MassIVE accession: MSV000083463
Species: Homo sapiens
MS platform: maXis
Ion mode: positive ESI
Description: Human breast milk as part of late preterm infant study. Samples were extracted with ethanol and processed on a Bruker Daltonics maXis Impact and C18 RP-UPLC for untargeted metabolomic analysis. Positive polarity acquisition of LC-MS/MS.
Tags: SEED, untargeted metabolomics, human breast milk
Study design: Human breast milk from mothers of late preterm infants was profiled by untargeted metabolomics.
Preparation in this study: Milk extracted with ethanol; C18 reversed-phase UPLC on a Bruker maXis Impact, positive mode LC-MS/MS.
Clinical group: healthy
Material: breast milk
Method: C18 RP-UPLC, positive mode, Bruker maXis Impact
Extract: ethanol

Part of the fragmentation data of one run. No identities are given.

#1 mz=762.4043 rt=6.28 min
peak(516.308, 100)
peak(517.313, 30)
peak(220.036, 14)
peak(546.320, 10)
peak(152.070, 10)
peak(122.060, 9)
peak(438.296, 8)
peak(276.063, 8)
peak(518.307, 6)
peak(140.070, 6)
peak(188.093, 4)
peak(547.318, 4)
peak(170.081, 4)
peak(564.328, 4)

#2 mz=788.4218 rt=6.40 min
peak(542.325, 100)
peak(543.326, 33)
peak(152.070, 21)
peak(572.337, 18)
peak(220.034, 14)
peak(122.059, 14)
peak(464.319, 12)
peak(590.351, 10)
peak(603.539, 10)
peak(276.062, 8)
peak(752.393, 8)
peak(140.071, 6)
peak(350.139, 5)
peak(134.059, 5)

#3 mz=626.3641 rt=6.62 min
peak(623.033, 100)
peak(624.034, 26)
peak(541.008, 10)
peak(622.027, 4)
peak(542.012, 4)
peak(559.020, 3)
peak(542.319, 3)
peak(188.091, 3)
peak(220.032, 2)
peak(122.061, 2)
peak(339.290, 2)
peak(543.332, 2)
peak(478.990, 2)
peak(476.989, 2)

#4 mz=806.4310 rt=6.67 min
peak(560.333, 100)
peak(341.304, 85)
peak(561.337, 34)
peak(152.069, 25)
peak(590.348, 18)
peak(342.308, 18)
peak(542.324, 18)
peak(608.355, 11)
peak(806.427, 10)
peak(770.411, 10)
peak(188.091, 8)
peak(140.070, 7)
peak(482.324, 7)
peak(788.423, 6)

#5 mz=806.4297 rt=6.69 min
peak(560.334, 100)
peak(341.304, 71)
peak(561.337, 42)
peak(342.309, 19)
peak(542.321, 19)
peak(590.345, 17)
peak(294.073, 10)
peak(806.419, 10)
peak(140.071, 9)
peak(220.036, 9)
peak(152.067, 6)
peak(788.415, 5)
peak(562.346, 5)
peak(608.359, 5)

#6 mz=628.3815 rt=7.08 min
peak(341.305, 100)
peak(574.349, 56)
peak(342.307, 30)
peak(575.353, 23)
peak(154.085, 19)
peak(234.051, 18)
peak(172.097, 16)
peak(136.074, 15)
peak(308.087, 12)
peak(556.343, 12)
peak(557.347, 5)
peak(190.106, 5)
peak(576.353, 4)
peak(544.337, 4)

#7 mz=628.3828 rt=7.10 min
peak(341.305, 100)
peak(325.234, 92)
peak(574.349, 45)
peak(342.308, 27)
peak(136.075, 23)
peak(154.085, 22)
peak(234.053, 19)
peak(575.354, 18)
peak(326.239, 16)
peak(556.341, 13)
peak(172.097, 10)
peak(308.089, 10)
peak(190.108, 5)
peak(343.311, 4)

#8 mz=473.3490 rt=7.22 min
peak(322.226, 100)
peak(217.126, 71)
peak(303.185, 56)
peak(223.049, 50)
peak(359.211, 47)
peak(149.011, 37)
peak(322.728, 34)
peak(112.028, 33)
peak(377.220, 27)
peak(285.171, 21)
peak(130.999, 19)
peak(360.212, 16)
peak(323.231, 13)
peak(267.164, 12)

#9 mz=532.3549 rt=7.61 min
peak(375.170, 100)
peak(376.175, 31)
peak(431.235, 30)
peak(319.110, 26)
peak(487.296, 21)
peak(432.234, 13)
peak(320.111, 9)
peak(488.304, 8)
peak(263.049, 5)
peak(337.208, 5)
peak(377.179, 4)

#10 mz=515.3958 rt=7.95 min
peak(350.258, 100)
peak(350.758, 46)
peak(231.143, 40)
peak(331.215, 30)
peak(223.047, 29)
peak(387.242, 25)
peak(112.027, 20)
peak(313.206, 18)
peak(351.261, 12)
peak(149.011, 11)
peak(332.219, 9)
peak(405.251, 9)
peak(240.146, 7)
peak(131.000, 7)

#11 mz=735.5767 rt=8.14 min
peak(184.073, 100)
peak(140.068, 24)
peak(617.513, 11)
peak(185.075, 10)
peak(379.280, 8)
peak(733.551, 6)
peak(618.521, 4)
peak(186.078, 4)
peak(141.071, 3)

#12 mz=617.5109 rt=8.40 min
peak(617.512, 100)
peak(540.007, 39)
peak(477.989, 16)
peak(558.017, 12)
peak(475.993, 10)
peak(393.969, 6)
peak(455.988, 6)
peak(415.971, 5)
peak(413.977, 4)
peak(331.954, 4)
peak(291.939, 3)
peak(351.960, 2)
peak(457.980, 2)
peak(395.966, 2)

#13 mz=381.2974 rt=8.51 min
peak(381.298, 100)
peak(189.006, 25)
peak(174.989, 14)
peak(185.007, 13)
peak(143.001, 11)
peak(199.002, 10)
peak(203.019, 9)
peak(191.000, 8)
peak(132.996, 7)
peak(131.000, 7)
peak(153.021, 7)
peak(170.995, 7)
peak(176.985, 7)
peak(154.995, 6)

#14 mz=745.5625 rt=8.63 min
peak(603.535, 100)
peak(604.539, 38)
peak(184.072, 10)
peak(605.542, 8)
peak(263.237, 5)
peak(306.279, 4)
peak(385.273, 3)
peak(341.307, 3)
peak(267.269, 3)
peak(337.275, 3)
peak(95.085, 2)
peak(109.100, 2)
peak(123.116, 2)
peak(606.548, 2)

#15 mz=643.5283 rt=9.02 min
peak(643.528, 100)
peak(642.930, 8)
peak(642.425, 6)
peak(643.436, 5)
peak(642.468, 3)

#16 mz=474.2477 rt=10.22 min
peak(429.373, 100)
peak(200.236, 38)
peak(430.377, 35)
peak(124.086, 31)
peak(144.981, 29)
peak(453.334, 18)
peak(121.965, 16)
peak(146.979, 11)
peak(365.103, 10)
peak(123.964, 10)
peak(190.900, 9)
peak(261.894, 7)
peak(431.356, 7)
peak(286.144, 6)

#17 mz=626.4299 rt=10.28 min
peak(623.032, 100)
peak(626.428, 43)
peak(624.035, 26)
peak(541.009, 14)
peak(559.021, 6)
peak(622.033, 5)
peak(478.988, 3)
peak(542.008, 3)
peak(540.009, 2)
peak(414.970, 2)
peak(393.971, 2)
peak(331.954, 2)
peak(144.077, 2)
peak(415.972, 1)

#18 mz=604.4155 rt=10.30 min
peak(604.415, 100)
peak(144.078, 3)
peak(365.104, 2)

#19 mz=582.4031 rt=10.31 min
peak(582.403, 100)
peak(144.076, 2)
peak(89.056, 1)
peak(133.087, 1)

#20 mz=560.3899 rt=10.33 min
peak(560.389, 100)
peak(89.059, 1)

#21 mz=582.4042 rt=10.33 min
peak(582.403, 100)
peak(558.020, 3)

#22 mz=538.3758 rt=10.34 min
peak(538.377, 100)
peak(203.052, 6)
peak(262.249, 4)
peak(280.266, 3)
peak(318.791, 3)
peak(282.274, 3)
peak(481.250, 3)
peak(426.796, 2)

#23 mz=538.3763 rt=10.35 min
peak(538.376, 100)
peak(282.280, 3)
peak(203.053, 3)
peak(309.813, 2)
peak(144.075, 2)
peak(318.795, 2)
peak(426.797, 2)
peak(381.791, 2)
peak(262.257, 2)
peak(336.803, 2)

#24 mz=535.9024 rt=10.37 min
peak(365.101, 100)
peak(381.800, 76)
peak(203.054, 69)
peak(363.804, 58)
peak(318.801, 55)
peak(336.803, 47)

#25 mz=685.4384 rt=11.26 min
peak(685.436, 100)
peak(685.309, 2)

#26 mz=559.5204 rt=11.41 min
peak(559.519, 100)
peak(559.403, 4)
